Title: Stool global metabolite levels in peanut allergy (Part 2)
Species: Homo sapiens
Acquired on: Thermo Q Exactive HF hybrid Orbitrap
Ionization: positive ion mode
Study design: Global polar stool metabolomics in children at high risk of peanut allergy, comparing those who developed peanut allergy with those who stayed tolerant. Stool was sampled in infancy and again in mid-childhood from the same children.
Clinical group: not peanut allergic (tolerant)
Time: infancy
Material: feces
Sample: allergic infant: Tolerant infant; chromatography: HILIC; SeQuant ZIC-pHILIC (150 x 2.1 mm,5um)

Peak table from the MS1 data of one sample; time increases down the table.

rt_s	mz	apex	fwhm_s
512	273.1071	1.4e5	7
512	146.9807	1.4e5	42
514	465.1707	7.6e5	16
514	207.0796	4.3e5	12
514	244.0938	2.4e5	18
514	240.1088	2.0e5	13
515	465.1672	8.8e5	16
515	227.1033	5.5e5	14
515	96.0451	2.6e5	19
515	189.0876	2.4e5	9
515	256.1191	2.1e5	14
515	188.1286	2.0e5	21
515	296.1323	1.6e5	21
515	379.1878	1.6e5	16
515	112.0509	1.5e5	18
515	214.0827	1.4e5	11
516	168.0658	7.8e5	20
516	200.1763	5.5e5	15
516	245.1617	5.2e5	19
516	194.1023	4.9e5	20
516	278.1777	4.8e5	21
516	171.1132	4.7e5	31
516	275.1222	3.7e5	30
516	247.0913	3.5e5	14
516	247.0934	3.3e5	15
516	272.1253	3.3e5	16
516	213.1239	3.1e5	27
516	331.2357	3.0e5	25
516	236.1503	2.5e5	18
516	222.0384	2.0e5	18
516	214.0917	2.0e5	28
516	90.0555	1.9e5	22
516	204.0349	1.9e5	18
516	398.1679	1.7e5	11
516	151.0622	1.6e5	7
516	192.0869	1.4e5	7
516	190.1080	1.3e5	31
517	228.0869	5.1e5	12
517	275.1248	4.0e5	24
517	146.0816	3.7e5	35
